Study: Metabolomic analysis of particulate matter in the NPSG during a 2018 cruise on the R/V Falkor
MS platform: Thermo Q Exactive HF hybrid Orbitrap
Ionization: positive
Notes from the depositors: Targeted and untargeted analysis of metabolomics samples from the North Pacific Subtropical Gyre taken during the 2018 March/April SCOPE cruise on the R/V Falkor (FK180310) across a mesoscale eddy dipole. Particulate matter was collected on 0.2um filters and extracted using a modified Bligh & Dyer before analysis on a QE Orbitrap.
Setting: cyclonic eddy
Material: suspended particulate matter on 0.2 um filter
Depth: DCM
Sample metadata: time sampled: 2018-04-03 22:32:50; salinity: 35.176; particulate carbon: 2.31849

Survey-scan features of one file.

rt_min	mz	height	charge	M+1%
19.51	216.086	7.9e4	-	-
19.53	82.945	6.5e4	-	-
19.54	227.937	2.3e5	-	-
19.54	149.117	7.9e4	-	-
19.54	352.876	7.7e4	-	-
19.54	61.975	7.2e4	-	-
19.56	334.865	2.3e5	-	-
19.56	94.547	1.2e5	-	-
19.56	339.142	5.6e4	-	-
19.57	161.999	1.2e5	-	-
19.57	120.941	8.8e4	-	-
19.57	285.131	8.8e4	-	-
19.57	225.207	6.1e4	-	-
19.59	294.952	2.2e5	-	-
19.59	203.956	2.1e5	-	-
19.59	252.916	1.7e5	-	-
19.59	313.996	9.3e4	-	-
19.59	266.929	9.2e4	-	-
19.59	313.163	7.6e4	-	-
19.59	571.810	6.6e4	-	-
19.60	80.948	1.8e5	-	-
19.60	440.829	1.7e5	-	-
19.60	227.283	9.0e4	-	-
19.60	94.066	7.4e4	-	-
19.62	294.873	1.9e5	-	-
19.62	216.086	8.5e4	-	-
19.63	254.932	1.1e5	-	-
19.63	360.922	8.6e4	-	-
19.63	60.064	7.9e4	-	-
19.63	118.123	5.7e4	-	-
19.65	293.909	2.6e5	-	-
19.65	354.877	8.4e4	-	-
19.65	142.967	6.6e4	-	-
19.66	594.832	9.1e4	-	-
19.66	60.056	8.5e4	-	-
19.66	157.084	8.1e4	-	-
19.66	327.141	7.6e4	-	-
19.66	544.828	7.0e4	-	-
19.68	129.031	2.3e5	-	-
19.68	454.843	1.1e5	-	-
19.68	214.940	1.1e5	-	-
19.68	211.094	8.1e4	-	-
19.68	90.526	8.0e4	-	-
19.68	95.050	7.8e4	-	-
19.69	294.906	3.0e5	-	-
19.69	267.121	1.0e5	-	-
19.69	341.157	8.9e4	-	-
19.69	228.902	8.7e4	-	-
19.71	110.072	1.6e5	-	-
19.71	227.287	1.5e5	-	-
19.71	236.071	1.2e5	-	-
19.71	399.874	1.2e5	-	-
19.71	802.819	1.1e5	-	-
19.71	237.110	1.1e5	-	-
19.71	571.811	9.2e4	-	-
19.72	359.922	1.8e5	-	-
19.72	376.860	1.0e5	-	-
19.72	211.133	6.9e4	-	-
19.74	865.287	1.4e5	2	53
19.74	740.817	1.3e5	-	-
19.74	99.056	8.3e4	-	-
19.74	790.323	8.1e4	-	-
19.74	233.991	8.0e4	-	-
19.75	625.801	1.5e5	-	-
19.75	186.912	1.3e5	-	-
19.75	235.850	9.0e4	-	-
19.75	863.816	8.8e4	-	-
19.75	95.061	6.1e4	-	-
19.77	360.877	2.2e5	-	-
19.77	65.020	1.3e5	-	-
19.77	748.832	1.2e5	-	-
19.77	90.977	1.1e5	-	-
19.78	506.874	1.6e5	-	-
19.78	465.846	1.6e5	-	-
19.78	360.923	1.3e5	-	-
19.78	234.077	1.2e5	-	-
19.78	572.808	9.4e4	-	-
19.78	780.837	9.3e4	-	-
19.78	239.126	6.9e4	-	-
19.80	242.914	1.7e5	-	-
19.80	128.846	1.5e5	-	-
19.81	82.538	1.6e5	-	-
19.81	275.940	1.4e5	-	-
19.81	622.358	1.4e5	-	-
19.81	372.894	1.3e5	-	-
19.81	824.765	1.2e5	-	-
19.83	226.905	1.9e5	-	-
19.83	444.855	1.4e5	-	-
19.83	73.065	1.1e5	-	-
19.83	233.991	8.2e4	-	-
19.83	181.122	7.9e4	-	-
19.84	572.819	1.8e5	-	-
19.84	252.916	1.6e5	-	-
19.86	414.850	2.7e5	-	-
19.86	748.332	1.4e5	-	-
19.86	227.283	1.4e5	-	-
19.86	103.956	1.4e5	-	-
19.86	237.110	1.4e5	-	-
19.86	413.874	1.2e5	-	-
19.86	514.834	1.2e5	-	-
19.87	895.784	1.9e5	-	-
19.87	529.357	1.1e5	-	-
19.87	211.094	9.2e4	-	-
19.89	625.792	2.8e5	-	-
19.89	329.157	1.3e5	-	-
19.90	227.289	1.6e5	-	-
19.90	822.747	1.1e5	-	-
19.90	112.076	9.8e4	-	-
19.92	666.323	1.9e5	-	-
19.92	854.795	1.8e5	-	-
19.92	615.814	1.8e5	-	-
19.92	158.027	1.2e5	-	-
19.92	70.066	6.4e4	-	-
19.93	139.095	1.2e5	-	-
19.95	715.798	1.6e5	-	-
19.95	536.842	1.2e5	-	-
19.95	98.072	9.2e4	-	-
19.95	773.756	9.2e4	-	-
19.95	60.065	9.1e4	-	-
19.96	332.869	2.3e5	-	-
19.96	613.339	2.1e5	-	-
19.96	664.350	2.0e5	-	-
19.96	438.833	1.3e5	-	-
19.96	689.775	1.2e5	-	-
19.96	443.905	9.3e4	-	-
19.98	676.775	1.8e5	-	-
19.98	886.764	1.3e5	-	-
19.98	758.730	1.0e5	-	-
19.99	84.964	1.3e5	-	-
20.01	591.859	1.2e5	-	-
20.01	633.785	9.0e4	-	-
20.04	750.303	1.3e5	-	-
20.05	137.984	1.3e5	-	-
20.05	233.991	1.2e5	-	-
20.05	465.846	1.0e5	-	-
20.05	273.737	8.2e4	-	-
20.06	582.339	1.8e5	-	-
20.06	556.852	1.8e5	-	-
20.06	64.987	1.2e5	-	-
20.06	73.065	1.1e5	-	-
20.08	706.841	1.9e5	-	-
20.08	767.310	1.6e5	-	-
20.08	209.942	1.3e5	-	-
20.08	852.763	1.2e5	-	-
20.08	892.781	1.2e5	-	-
20.08	100.025	1.1e5	-	-
20.09	653.798	1.9e5	-	-
20.09	802.819	1.8e5	-	-
20.09	572.807	1.1e5	-	-
20.09	649.825	9.5e4	-	-
20.11	80.954	1.9e5	-	-
20.11	480.821	1.7e5	-	-
20.12	306.858	2.1e5	-	-
20.12	516.834	1.8e5	-	-
20.12	505.843	1.8e5	-	-
20.12	842.712	1.6e5	-	-
20.12	785.783	1.4e5	-	-
20.12	683.826	1.3e5	-	-
20.12	809.299	1.2e5	-	-
20.12	851.790	1.0e5	-	-
20.14	655.331	2.7e5	-	-
20.14	589.825	2.7e5	-	-
20.14	578.834	2.3e5	-	-
20.14	536.843	2.3e5	-	-
20.14	186.918	2.1e5	-	-
20.14	642.808	2.0e5	-	-
20.14	540.349	1.8e5	-	-
20.14	251.895	1.8e5	-	-
20.14	697.823	1.7e5	-	-
20.14	572.821	1.7e5	-	-
20.14	336.872	1.5e5	-	-
20.14	677.312	1.3e5	-	-
20.14	317.917	1.3e5	-	-
20.14	881.790	1.3e5	-	-
20.14	774.794	1.3e5	-	-
20.14	142.967	1.0e5	-	-
20.14	566.839	1.0e5	-	-
20.14	740.817	1.0e5	-	-
20.15	571.348	1.4e5	-	-
20.15	587.852	1.3e5	-	-
20.15	115.076	1.3e5	-	-
20.15	443.841	1.2e5	-	-
20.17	790.323	1.5e5	-	-
20.17	560.797	1.4e5	-	-
20.17	532.834	1.1e5	-	-
20.18	600.816	2.6e5	-	-
20.18	547.834	2.4e5	-	-
20.18	558.825	2.2e5	-	-
20.18	700.799	1.4e5	-	-
20.18	443.904	1.2e5	-	-
20.18	863.814	9.1e4	-	-
20.20	398.846	2.2e5	-	-
20.20	717.772	1.7e5	-	-
20.20	569.815	1.7e5	-	-
20.20	111.092	1.1e5	-	-
20.21	266.866	2.4e5	-	-
20.21	748.331	1.7e5	-	-
20.21	725.818	1.4e5	-	-
20.21	137.984	1.3e5	-	-
20.23	551.339	1.1e5	-	-
20.23	832.756	1.1e5	-	-
20.23	86.061	1.1e5	-	-
20.24	694.318	1.7e5	-	-
20.24	781.804	1.6e5	-	-
20.24	109.065	1.1e5	-	-
20.24	110.072	1.1e5	-	-
20.26	748.773	1.6e5	-	-
20.26	773.757	1.3e5	-	-
20.26	132.102	1.1e5	-	-
20.26	580.808	1.0e5	-	-
20.27	358.854	2.4e5	-	-
20.27	291.887	1.9e5	-	-
20.27	675.780	1.7e5	-	-
20.27	635.322	1.7e5	-	-
20.27	128.876	1.2e5	-	-
20.29	94.930	2.5e5	-	-
20.29	458.875	2.2e5	-	-
20.29	725.318	1.9e5	-	-
20.29	253.932	1.6e5	-	-
20.29	214.940	1.2e5	-	-
20.29	790.824	1.1e5	-	-
20.30	475.874	1.3e5	-	-
20.30	529.357	1.0e5	-	-
20.32	834.285	2.2e5	-	-
20.32	835.757	2.1e5	-	-
20.32	400.871	1.4e5	-	-
20.32	94.546	1.3e5	-	-
20.32	736.808	1.1e5	-	-
20.32	359.896	1.0e5	-	-
20.33	567.843	2.5e5	-	-
20.33	374.892	2.4e5	-	-
20.33	129.063	2.0e5	-	-
20.33	846.748	1.9e5	-	-
20.33	582.339	1.9e5	-	-
20.33	767.809	1.6e5	-	-
20.33	412.822	1.6e5	-	-
20.33	571.348	1.5e5	-	-
20.33	803.287	1.5e5	-	-
20.35	593.330	2.0e5	-	-
20.35	560.358	1.9e5	-	-
20.35	290.910	1.7e5	-	-
20.35	544.857	1.7e5	-	-
20.35	822.746	1.6e5	-	-
20.35	641.336	1.5e5	-	-
20.35	372.830	1.5e5	-	-
20.35	683.827	1.5e5	-	-
20.35	591.858	1.4e5	-	-
20.35	130.134	1.4e5	-	-
20.35	538.815	1.3e5	-	-
20.35	883.762	1.3e5	-	-
20.35	171.113	1.2e5	-	-
20.36	837.729	1.7e5	-	-
20.38	629.843	2.5e5	-	-
20.38	622.358	1.6e5	-	-
20.39	227.284	2.2e5	-	-
20.39	231.116	2.1e5	-	-
20.39	611.806	1.9e5	-	-
20.39	504.837	1.9e5	-	-
20.39	809.800	1.4e5	-	-
20.39	572.821	1.4e5	-	-
20.39	765.742	1.3e5	-	-
20.40	549.806	2.3e5	-	-
20.40	397.852	1.7e5	-	-
20.40	294.906	1.4e5	-	-
20.40	505.843	1.3e5	-	-
20.40	616.816	1.2e5	-	-
20.42	675.779	2.2e5	-	-
20.42	527.825	1.7e5	-	-
20.42	227.937	1.6e5	-	-
20.42	737.780	1.5e5	-	-
20.42	237.110	1.4e5	-	-
20.42	316.907	1.3e5	-	-
20.42	892.780	1.3e5	-	-
20.42	582.839	1.2e5	-	-
20.42	851.792	1.1e5	-	-
20.42	604.321	1.0e5	-	-
20.42	311.146	9.8e4	-	-
20.43	213.939	2.0e5	-	-
20.43	809.300	1.7e5	-	-
20.43	633.785	1.6e5	-	-
20.43	677.313	1.6e5	-	-
20.43	360.922	1.2e5	-	-
20.43	863.816	1.1e5	-	-
20.45	248.931	1.7e5	-	-
20.45	562.330	1.3e5	-	-
20.45	514.834	1.3e5	-	-
20.46	757.789	2.9e5	-	-
20.46	838.768	2.8e5	-	-
20.46	684.798	2.6e5	-	-
20.46	779.771	2.0e5	-	-
20.46	708.814	1.4e5	-	-
20.46	336.872	1.2e5	-	-
20.48	591.797	2.1e5	-	-
20.48	695.789	2.0e5	-	-
20.48	851.291	1.8e5	-	-
20.48	776.767	1.8e5	-	-
20.48	532.834	1.3e5	-	-
20.48	705.807	1.3e5	-	-
20.49	839.800	1.7e5	-	-
20.49	876.278	1.4e5	-	-
20.51	736.748	2.7e5	-	-
20.51	736.309	2.1e5	-	-
20.51	774.794	1.3e5	-	-
20.51	700.799	1.1e5	-	-
20.52	122.007	2.6e5	-	-
20.52	480.821	1.7e5	-	-
20.52	228.934	1.6e5	-	-
20.52	80.050	1.4e5	-	-
20.52	809.800	1.4e5	-	-
20.52	874.304	1.1e5	-	-
20.55	780.713	2.4e5	-	-
20.55	883.763	1.9e5	-	-
20.55	613.780	1.6e5	-	-
20.55	717.771	1.5e5	-	-
20.55	730.295	1.3e5	-	-
20.58	719.304	2.0e5	-	-
20.58	142.967	1.8e5	-	-
20.58	111.092	1.6e5	-	-
20.58	624.831	1.5e5	-	-
20.58	831.283	1.1e5	-	-
20.58	254.932	9.3e4	-	-
20.60	572.807	2.0e5	-	-
20.60	129.031	2.0e5	-	-
20.60	74.061	1.8e5	-	-
20.61	646.312	2.1e5	-	-
20.61	315.907	2.0e5	-	-
20.61	82.538	1.8e5	-	-
20.61	334.864	1.4e5	-	-
20.61	822.747	1.4e5	-	-
20.61	753.748	1.1e5	-	-
20.63	778.300	1.3e5	-	-
20.63	536.843	1.2e5	-	-
20.64	852.762	1.7e5	-	-
20.64	857.739	1.4e5	-	-
20.64	465.845	1.1e5	-	-
20.66	248.931	2.7e5	-	-
20.66	731.765	2.5e5	-	-
20.66	865.786	1.9e5	-	-
20.66	810.772	1.9e5	-	-
20.66	516.834	1.2e5	-	-
20.67	768.779	3.0e5	-	-
20.67	700.798	1.5e5	-	-
20.67	234.077	7.9e4	-	-
20.69	542.321	1.9e5	-	-
20.69	97.065	1.6e5	-	-
20.70	622.797	2.4e5	-	-
20.70	686.764	1.2e5	-	-
20.71	664.789	2.3e5	-	-
20.71	767.309	2.0e5	-	-
20.71	798.749	2.0e5	-	-
20.71	866.724	1.6e5	-	-
20.71	780.837	1.5e5	-	-
20.71	291.887	1.5e5	-	-
20.73	237.110	1.4e5	-	-
20.73	139.018	1.3e5	-	-
20.74	171.149	2.0e5	-	-
20.74	779.770	1.7e5	-	-
20.74	638.798	1.6e5	-	-
20.74	111.081	1.1e5	-	-
20.76	631.815	2.9e5	-	-
20.76	129.061	2.3e5	-	-
20.76	129.031	2.1e5	-	-
20.76	737.780	1.9e5	-	-
20.76	822.745	1.9e5	-	-
20.76	87.092	1.3e5	-	-
20.77	810.772	2.4e5	-	-
20.77	845.276	1.9e5	-	-
20.77	562.331	1.7e5	-	-
20.79	537.874	1.5e5	-	-
20.79	214.940	1.3e5	-	-
20.79	334.865	1.3e5	-	-
20.79	827.741	1.2e5	-	-
20.79	509.349	1.2e5	-	-
20.79	276.940	9.9e4	-	-
20.80	805.760	2.2e5	-	-
20.80	874.305	2.0e5	-	-
20.80	863.816	1.7e5	-	-
20.80	294.906	1.4e5	-	-
20.80	74.061	1.4e5	-	-
20.82	740.818	1.7e5	-	-
20.82	315.907	1.6e5	-	-
20.82	558.824	1.5e5	-	-
20.82	823.735	1.4e5	-	-
20.82	152.071	1.3e5	-	-
20.82	72.081	1.0e5	-	-
20.83	505.843	2.3e5	-	-
20.83	883.763	2.2e5	-	-
20.83	802.819	2.2e5	-	-
20.83	743.760	1.5e5	-	-
20.83	414.850	1.5e5	-	-
20.83	210.943	1.3e5	-	-
20.83	622.858	1.2e5	-	-
20.85	726.790	2.8e5	-	-
20.85	293.910	1.9e5	-	-
20.85	834.787	1.4e5	-	-
20.85	624.831	1.2e5	-	-
20.85	859.711	1.2e5	-	-
20.86	741.286	2.0e5	-	-
20.86	888.742	2.0e5	-	-
20.86	540.349	1.9e5	2	70
